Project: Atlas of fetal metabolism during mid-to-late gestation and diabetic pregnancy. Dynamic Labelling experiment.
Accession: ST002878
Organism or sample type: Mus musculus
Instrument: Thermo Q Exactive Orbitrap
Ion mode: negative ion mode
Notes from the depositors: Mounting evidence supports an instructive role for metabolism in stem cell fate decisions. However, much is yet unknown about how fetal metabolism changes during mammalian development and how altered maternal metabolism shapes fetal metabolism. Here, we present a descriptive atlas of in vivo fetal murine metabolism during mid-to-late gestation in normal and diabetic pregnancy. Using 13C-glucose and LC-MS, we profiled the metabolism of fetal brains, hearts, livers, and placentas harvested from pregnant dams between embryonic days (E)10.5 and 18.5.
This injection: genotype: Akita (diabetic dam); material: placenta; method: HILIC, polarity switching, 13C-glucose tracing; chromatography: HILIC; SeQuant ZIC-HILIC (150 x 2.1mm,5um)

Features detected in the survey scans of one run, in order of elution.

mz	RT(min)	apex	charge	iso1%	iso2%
426.8576	11.90	1.5e4	-	-	-
293.8976	11.90	1.5e4	-	-	-
116.9226	11.90	1.5e4	-	-	-
393.9550	11.90	1.4e4	-	-	-
253.9049	11.90	1.1e4	-	-	-
499.9189	11.90	1.0e4	-	-	-
152.0449	11.90	9.1e3	-	-	-
172.9275	11.90	7.7e3	-	-	-
284.8661	11.90	7.1e3	-	-	-
277.9235	11.96	5.6e4	-	-	-
417.9737	11.96	3.1e4	-	-	-
132.9219	11.96	3.0e4	-	-	-
360.8864	11.96	3.0e4	-	-	-
416.8404	11.96	2.6e4	-	-	-
440.8583	11.96	1.7e4	-	-	-
321.0100	11.96	1.6e4	-	-	-
194.8948	11.96	1.5e4	-	-	-
116.9327	11.96	1.2e4	-	-	-
279.9054	11.96	1.1e4	-	-	-
368.8817	11.96	1.1e4	-	-	-
442.8321	11.96	1.0e4	-	-	-
286.9239	11.96	9.3e3	-	-	-
111.0548	11.96	8.5e3	-	-	-
216.9204	11.96	8.4e3	-	-	-
110.0708	11.96	6.3e3	-	-	-
294.9024	12.01	1.4e5	-	-	-
350.8687	12.01	4.6e4	-	-	-
319.8977	12.01	1.5e4	-	-	-
347.9861	12.01	1.2e4	-	-	-
433.9472	12.01	1.2e4	-	-	-
526.8166	12.01	1.1e4	-	-	-
156.1014	12.01	8.7e3	-	-	-
522.8018	12.01	8.6e3	-	-	-
210.0789	12.01	7.4e3	-	-	-
312.0099	12.07	7.0e4	-	-	-
268.9233	12.07	5.2e4	-	-	-
483.9450	12.07	2.1e4	-	-	-
120.9949	12.07	1.2e4	-	-	-
327.9837	12.07	1.2e4	-	-	-
359.8692	12.07	1.1e4	-	-	-
335.8997	12.07	8.7e3	-	-	-
416.8517	12.07	8.1e3	-	-	-
485.1966	12.12	1.5e5	1	21	-
112.9357	12.12	2.5e4	-	-	-
507.1783	12.12	2.1e4	-	-	-
529.1601	12.12	1.6e4	-	-	-
183.1011	12.12	1.0e4	-	-	-
221.1170	12.12	8.6e3	-	-	-
122.0313	12.12	8.3e3	-	-	-
215.0548	12.12	8.0e3	-	-	-
437.8250	12.12	8.0e3	-	-	-
434.8534	12.12	7.9e3	-	-	-
246.9028	12.12	7.4e3	-	-	-
367.1081	12.18	2.9e4	-	-	-
473.0722	12.18	1.3e4	-	-	-
359.8898	12.18	1.1e4	-	-	-
407.1005	12.18	1.1e4	-	-	-
145.9820	12.18	1.0e4	-	-	-
222.9253	12.18	9.3e3	-	-	-
169.1218	12.18	8.2e3	-	-	-
98.9504	12.18	7.7e3	-	-	-
175.0233	12.18	7.0e3	-	-	-
124.9898	12.18	6.7e3	-	-	-
345.1263	12.24	5.6e4	-	-	-
187.1186	12.24	2.2e4	-	-	-
219.9385	12.24	1.3e4	-	-	-
292.1907	12.24	7.9e3	-	-	-
159.1123	12.29	1.8e5	1	7	-
199.1049	12.29	1.6e4	-	-	-
305.0694	12.29	1.3e4	-	-	-
217.0712	12.29	1.1e4	-	-	-
262.9182	12.29	1.0e4	-	-	-
274.9240	12.29	9.6e3	-	-	-
151.0497	12.29	9.3e3	-	-	-
306.0753	12.29	7.1e3	-	-	-
172.9486	12.29	6.9e3	-	-	-
220.9348	12.35	4.4e4	-	-	-
145.0502	12.35	2.8e4	-	-	-
166.0602	12.35	2.1e4	-	-	-
234.9316	12.35	1.6e4	-	-	-
178.0528	12.35	7.5e3	-	-	-
520.8085	12.41	1.1e4	-	-	-
256.9137	12.41	9.3e3	-	-	-
90.0262	12.41	8.3e3	-	-	-
420.8532	12.47	2.1e4	-	-	-
286.8893	12.52	1.2e4	-	-	-
482.8237	12.52	1.0e4	-	-	-
246.8967	12.58	1.4e4	-	-	-
246.0560	12.58	1.2e4	-	-	-
116.0239	12.58	7.8e3	-	-	-
364.0247	12.63	2.0e5	1	10	-
216.0500	12.63	1.8e5	-	-	-
386.0065	12.63	1.4e5	-	-	-
172.0600	12.63	8.9e4	-	-	-
110.0232	12.63	7.8e4	-	-	-
407.9883	12.63	7.5e4	-	-	-
208.9332	12.63	6.4e4	-	-	-
146.0443	12.63	5.0e4	-	-	-
159.5259	12.63	4.9e4	-	-	-
128.5257	12.63	4.1e4	-	-	-
